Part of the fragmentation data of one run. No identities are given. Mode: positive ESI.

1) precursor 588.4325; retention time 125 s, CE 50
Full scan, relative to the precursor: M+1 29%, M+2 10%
# High
86.0966, 70.0649, 189.0084, 106.9212

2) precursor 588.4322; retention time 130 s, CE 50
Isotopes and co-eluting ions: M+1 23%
# High
86.0965, 70.0650, 364.0900, 221.7676

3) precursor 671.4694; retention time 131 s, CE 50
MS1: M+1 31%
# High
86.0964, 169.1333, 197.1286, 72.0809, 211.1449, 430.4700, 189.2363
# Mid
360.6869

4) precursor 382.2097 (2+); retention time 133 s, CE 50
# High
228.4177, 110.0716
# Mid
228.3758, 166.8563, 151.1366, 87.6757, 85.2411, 108.1554, 81.1423

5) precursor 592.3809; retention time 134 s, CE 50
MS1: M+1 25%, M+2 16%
# High
228.4019, 228.4495
# Mid
228.3494, 228.5003, 68.1971, 113.5602, 159.6808

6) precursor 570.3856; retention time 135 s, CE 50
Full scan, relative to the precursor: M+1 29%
# High
70.0650, 86.0963, 95.0720, 450.3588
# Mid
345.0632, 126.9920

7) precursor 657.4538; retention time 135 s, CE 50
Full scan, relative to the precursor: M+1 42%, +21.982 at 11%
# High
70.0651
# Mid
567.6387, 575.4246, 71.0685

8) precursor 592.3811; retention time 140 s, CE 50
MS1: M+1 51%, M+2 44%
# High
90.9950, 65.9990, 285.8767, 88.1157

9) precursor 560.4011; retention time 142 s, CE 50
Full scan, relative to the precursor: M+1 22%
# High
70.0651, 72.0807, 86.0966, 94.9953, 248.9229

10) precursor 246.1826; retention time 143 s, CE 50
# High
86.0963, 87.0996

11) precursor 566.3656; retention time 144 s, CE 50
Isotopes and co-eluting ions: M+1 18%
# High
228.4030, 228.3839, 228.4498
# Mid
228.3465, 484.9139, 329.5865, 70.0649, 80.8099, 94.8263, 114.0552

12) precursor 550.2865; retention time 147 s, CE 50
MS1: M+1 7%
# High
86.0964, 99.8717, 298.0107, 64.0026

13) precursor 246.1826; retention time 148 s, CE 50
# High
86.0963, 87.0996

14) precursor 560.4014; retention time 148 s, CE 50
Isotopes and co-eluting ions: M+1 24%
# High
70.0651, 95.0956, 86.0965, 72.0811, 165.8324

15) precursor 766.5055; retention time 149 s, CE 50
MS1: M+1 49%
# High
153.1781, 279.7253, 159.1468, 164.0656

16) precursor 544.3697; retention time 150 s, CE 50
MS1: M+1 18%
# High
70.0648, 86.0966
# Mid
377.7363, 174.8344

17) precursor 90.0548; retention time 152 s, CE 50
# High
44.0494
# Low
90.0548

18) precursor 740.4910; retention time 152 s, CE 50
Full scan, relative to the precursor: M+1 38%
# High
169.1333, 197.1295
# Mid
217.1546, 296.1966

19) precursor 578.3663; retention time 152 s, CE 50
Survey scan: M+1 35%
# High
228.4223
# Mid
228.3745, 228.4788, 72.1453, 93.7187, 196.8743, 228.2340, 144.7010, 146.9484

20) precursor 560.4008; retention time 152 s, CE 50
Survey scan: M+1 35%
# High
228.4110
# Mid
228.4430, 70.0651, 62.6659, 177.5204, 125.1581, 93.1174, 122.7969

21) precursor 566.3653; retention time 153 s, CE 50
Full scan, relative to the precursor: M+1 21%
# High
228.3936, 228.4382, 70.0650, 189.9947
# Mid
127.5859, 72.7082, 170.7570, 138.2842

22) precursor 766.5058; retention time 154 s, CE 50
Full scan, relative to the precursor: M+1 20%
# High
228.4023, 228.4355
# Mid
84.3808, 314.7390, 646.5543, 83.3237, 115.1583

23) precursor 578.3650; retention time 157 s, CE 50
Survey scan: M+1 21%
# High
70.0652, 169.1337, 79.9211, 391.0512, 360.0643

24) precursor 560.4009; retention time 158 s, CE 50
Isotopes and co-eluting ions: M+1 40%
# High
70.0652, 72.0809, 481.5463, 68.0322, 511.9407, 192.2094, 277.7144, 109.0133

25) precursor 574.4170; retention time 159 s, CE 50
# High
86.0966, 273.1517, 474.0566, 421.2000

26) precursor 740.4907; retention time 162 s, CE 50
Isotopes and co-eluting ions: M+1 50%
# High
228.4311, 169.1338, 228.3994, 197.1294
# Mid
355.4449, 336.4953, 95.3776, 95.2523

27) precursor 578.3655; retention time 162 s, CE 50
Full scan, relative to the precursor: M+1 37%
# High
70.0655, 521.1700, 435.0175, 135.8939

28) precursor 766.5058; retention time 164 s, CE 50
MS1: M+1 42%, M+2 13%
# High
228.4178
# Mid
649.4130, 127.7872, 310.4361, 151.7418, 141.9336, 112.8612

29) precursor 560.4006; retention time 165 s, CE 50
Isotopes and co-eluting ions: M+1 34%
# High
70.0652, 72.0810, 283.0106, 315.6862, 250.8854, 67.0703, 86.0968, 170.0221, 168.8022

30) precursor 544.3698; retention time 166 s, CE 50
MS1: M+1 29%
# High
70.0651
# Mid
86.0967, 65.0169, 524.3680

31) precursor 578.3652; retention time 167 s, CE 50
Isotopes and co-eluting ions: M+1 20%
# High
70.0650, 544.0171, 533.3466, 102.0995

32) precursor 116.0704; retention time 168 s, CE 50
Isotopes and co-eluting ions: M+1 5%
# High
70.0650
# Mid
116.0705

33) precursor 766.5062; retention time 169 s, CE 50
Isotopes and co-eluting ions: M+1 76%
# High
600.8707, 86.9646, 536.9545, 215.8065

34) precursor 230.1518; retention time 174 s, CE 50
# High
70.0650, 71.0683
# Low
86.0964

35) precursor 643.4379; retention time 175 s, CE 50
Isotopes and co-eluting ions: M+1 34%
# High
70.0651, 183.1504
# Mid
182.1400, 158.8940

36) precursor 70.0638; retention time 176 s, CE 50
# High
70.0650
# Low
43.0542, 68.0494

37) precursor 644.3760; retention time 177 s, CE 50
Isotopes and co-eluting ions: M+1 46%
# High
110.0713, 251.1506, 70.0654, 570.4683, 221.8186

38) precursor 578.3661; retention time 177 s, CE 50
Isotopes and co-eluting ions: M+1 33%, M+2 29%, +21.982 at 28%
# High
228.4228, 70.0651
# Mid
66.7872, 68.1483, 111.4708

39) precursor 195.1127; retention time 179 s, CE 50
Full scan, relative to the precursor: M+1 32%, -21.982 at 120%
# High
70.0650, 195.1124, 98.0598
# Mid
84.0443, 149.1074

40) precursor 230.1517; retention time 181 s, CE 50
# High
70.0650, 71.0683
# Low
86.0963

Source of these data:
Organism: Escherichia coli
Mass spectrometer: Thermo Orbitrap Exploris 240
Sample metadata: time: 4 h; dose: 4x MIC; strain: clinical isolate; material: culture supernatant
Data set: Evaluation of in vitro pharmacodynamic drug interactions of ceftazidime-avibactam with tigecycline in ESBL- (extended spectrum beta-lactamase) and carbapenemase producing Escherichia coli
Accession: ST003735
